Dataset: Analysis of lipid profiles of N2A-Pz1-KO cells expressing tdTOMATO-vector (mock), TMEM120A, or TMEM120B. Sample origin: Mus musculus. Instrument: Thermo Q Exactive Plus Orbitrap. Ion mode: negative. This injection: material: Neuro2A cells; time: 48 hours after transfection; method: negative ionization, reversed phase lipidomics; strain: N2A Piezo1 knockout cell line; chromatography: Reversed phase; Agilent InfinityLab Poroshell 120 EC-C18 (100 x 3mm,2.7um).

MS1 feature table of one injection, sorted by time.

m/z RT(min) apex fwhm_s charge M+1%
362.237 8.75 7.2e4 8 - -
716.338 8.76 3.6e5 22 - -
608.281 8.76 1.0e5 18 - -
225.150 8.77 9.1e4 4 - -
490.375 8.77 7.4e4 8 - -
546.283 8.79 6.4e5 20 1 31
580.265 8.79 3.4e5 13 1 31
481.236 8.79 1.5e5 14 1 38
799.345 8.79 8.1e4 17 - -
233.030 8.79 7.5e4 19 - -
285.207 8.80 3.9e5 13 1 19
478.294 8.80 3.0e5 18 - -
384.143 8.80 2.8e5 18 1 18
614.346 8.80 1.3e5 15 - -
991.582 8.80 7.9e4 8 1 61
207.994 8.80 6.4e4 17 - -
702.322 8.80 6.2e4 11 - -
609.304 8.82 2.0e5 16 1 41
703.309 8.82 1.5e5 18 - -
717.341 8.82 1.3e5 23 - -
565.276 8.82 9.7e4 5 - -
297.005 8.82 7.2e4 18 - -
476.269 8.82 6.5e4 18 - -
403.195 8.82 6.2e4 13 - -
368.148 8.83 3.3e5 20 - -
538.314 8.83 3.0e5 23 1 39
556.266 8.83 1.2e5 13 - -
552.308 8.83 1.0e5 19 - -
396.179 8.83 1.0e5 5 - -
880.346 8.83 1.0e5 13 1 36
555.305 8.83 8.7e4 17 - -
785.313 8.83 6.8e4 13 - -
635.337 8.84 3.2e5 23 - -
201.025 8.84 2.5e5 80 - -
241.144 8.84 1.7e5 13 - -
1090.625 8.84 1.2e5 10 - -
843.317 8.84 9.8e4 12 1 57
222.158 8.84 7.5e4 8 - -
550.278 8.84 6.7e4 15 - -
293.212 8.86 3.3e5 23 1 22
604.350 8.86 1.9e5 28 1 37
798.342 8.86 1.7e5 23 - -
555.339 8.86 1.7e5 13 - -
382.235 8.86 1.4e5 13 - -
1045.649 8.86 1.4e5 11 1 50
533.288 8.86 9.0e4 15 - -
620.318 8.86 8.8e4 13 - -
557.336 8.86 8.3e4 10 - -
534.271 8.86 6.3e4 15 - -
696.350 8.86 6.0e4 17 - -
662.268 8.87 1.0e5 18 - -
552.311 8.87 6.9e4 8 - -
503.206 8.87 6.0e4 14 - -
263.034 8.88 3.5e5 54 - -
221.155 8.88 3.3e5 14 - -
943.584 8.88 2.7e5 9 1 49
421.203 8.88 1.9e5 11 - -
369.151 8.88 8.5e4 16 - -
1048.576 8.88 8.5e4 7 1 67
301.238 8.88 7.4e4 12 - -
277.144 8.90 5.5e5 12 1 18
761.313 8.90 2.3e5 11 1 32
680.312 8.90 2.2e5 15 1 29
901.535 8.90 2.1e5 7 1 40
545.269 8.90 1.8e5 21 - -
628.383 8.90 1.3e5 9 - -
1091.628 8.90 7.3e4 12 - -
469.284 8.91 2.6e5 10 1 36
708.273 8.91 9.1e4 17 - -
252.001 8.91 8.5e4 33 - -
636.340 8.91 8.1e4 13 - -
264.034 8.91 6.5e4 35 - -
537.302 8.91 6.0e4 10 - -
425.258 8.93 4.4e5 13 1 25
512.335 8.93 3.5e5 10 1 32
261.042 8.93 3.4e5 49 - -
483.251 8.93 1.8e5 15 - -
513.310 8.93 1.5e5 9 - -
1015.603 8.93 1.0e5 14 - -
305.049 8.93 9.6e4 13 - -
210.987 8.93 7.6e4 30 - -
973.557 8.93 6.4e4 9 - -
923.517 8.93 6.3e4 7 - -
626.269 8.94 1.7e5 22 1 46
696.273 8.94 1.7e5 13 1 31
383.169 8.94 7.9e4 11 - -
614.269 8.95 3.5e5 13 1 36
309.145 8.95 1.6e5 16 - -
536.299 8.95 1.3e5 18 - -
462.262 8.95 6.9e4 18 - -
557.288 8.95 6.2e4 17 - -
557.310 8.98 3.2e5 11 1 32
243.196 8.98 2.1e5 12 - -
622.334 8.98 1.9e5 12 1 27
491.239 8.98 7.2e4 17 - -
516.332 9.00 4.1e5 19 1 31
586.372 9.00 1.7e5 11 1 41
778.277 9.00 9.8e4 12 - -
307.041 9.00 8.1e4 16 - -
685.354 9.00 7.6e4 21 - -
647.320 9.01 3.0e5 18 1 38
591.291 9.01 2.8e5 10 1 26
458.349 9.01 2.0e5 13 - -
346.145 9.01 1.4e5 14 1 35
673.296 9.01 1.1e5 6 - -
418.214 9.01 7.2e4 20 - -
927.550 9.02 1.0e5 7 - -
388.253 9.02 7.1e4 10 - -
969.599 9.02 7.0e4 16 1 66
311.223 9.04 1.7e5 13 1 35
482.289 9.04 1.7e5 9 - -
594.281 9.04 9.2e4 17 - -
572.299 9.05 6.4e5 18 - -
404.338 9.05 1.0e5 16 - -
459.352 9.05 8.9e4 11 - -
252.998 9.05 8.1e4 43 - -
500.255 9.07 1.6e5 5 - -
993.598 9.07 1.2e5 9 1 39
470.254 9.07 1.2e5 11 - -
281.173 9.07 9.0e4 8 - -
1010.577 9.07 8.7e4 5 - -
423.251 9.07 7.0e4 14 - -
635.320 9.07 6.6e4 14 - -
417.210 9.08 2.7e5 22 - -
951.552 9.08 1.8e5 7 1 49
585.304 9.08 1.5e5 8 - -
500.293 9.08 1.2e5 3 - -
305.195 9.08 1.1e5 10 - -
331.204 9.08 7.6e4 18 - -
279.233 9.08 6.1e4 37 - -
303.233 9.09 9.6e4 6 - -
552.294 9.09 8.0e4 13 - -
1044.616 9.09 7.0e4 13 - -
660.349 9.11 2.4e5 12 1 48
200.174 9.11 2.0e5 11 - -
438.262 9.11 1.2e5 9 - -
747.291 9.11 8.7e4 19 - -
708.350 9.11 7.9e4 10 - -
209.990 9.11 7.4e4 38 - -
573.303 9.12 2.1e5 13 1 16
504.426 9.12 1.5e5 15 1 37
741.384 9.12 1.1e5 12 1 38
304.198 9.12 8.0e4 8 - -
588.330 9.12 6.3e4 16 - -
684.351 9.14 2.3e5 9 - -
250.153 9.14 1.6e5 12 - -
705.324 9.14 1.3e5 14 - -
742.353 9.14 9.5e4 9 1 68
504.309 9.15 8.4e4 18 - -
583.325 9.16 6.2e5 14 1 37
459.252 9.16 3.0e5 19 - -
517.255 9.16 1.5e5 15 1 25
766.355 9.16 6.9e4 18 - -
321.243 9.16 6.2e4 16 - -
299.259 9.18 6.3e5 35 1 27
234.026 9.18 1.6e5 3 - -
363.221 9.18 1.1e5 9 - -
564.330 9.18 8.8e4 13 - -
512.278 9.18 7.5e4 18 - -
442.295 9.19 2.0e5 13 - -
538.351 9.19 1.7e5 18 1 36
460.400 9.19 1.7e5 13 - -
500.251 9.19 1.0e5 10 - -
524.255 9.19 9.1e4 6 - -
480.298 9.19 6.4e4 13 - -
449.267 9.21 2.2e5 11 - -
283.228 9.21 1.6e5 38 - -
1043.613 9.21 1.5e5 13 - -
828.292 9.21 1.3e5 18 - -
281.212 9.21 1.2e5 9 - -
641.288 9.21 9.9e4 22 - -
975.550 9.21 9.9e4 21 - -
460.255 9.21 9.6e4 13 - -
223.028 9.21 8.0e4 13 - -
274.145 9.21 8.0e4 20 - -
612.388 9.21 7.9e4 16 - -
208.991 9.21 7.4e4 26 - -
238.037 9.21 6.9e4 36 - -
217.003 9.22 6.3e5 3 - -
548.299 9.22 4.2e5 22 1 37
996.617 9.22 2.9e5 8 - -
999.549 9.22 2.3e5 9 - -
330.265 9.22 2.2e5 13 1 18
239.060 9.22 1.7e5 12 - -
585.255 9.22 1.5e5 8 - -
549.036 9.22 1.0e5 8 - -
644.297 9.22 9.4e4 18 - -
1078.621 9.22 8.2e4 8 - -
658.267 9.22 7.1e4 18 - -
1053.615 9.22 6.8e4 6 - -
480.290 9.22 6.8e4 12 - -
1101.616 9.22 6.5e4 13 - -
1025.567 9.23 3.5e5 8 1 62
1023.548 9.23 2.4e5 10 1 73
1019.613 9.23 2.2e5 11 1 68
688.285 9.23 1.7e5 21 1 48
615.378 9.23 8.7e4 7 - -
315.254 9.23 8.0e4 21 - -
528.309 9.23 7.9e4 13 - -
500.632 9.23 7.7e4 13 - -
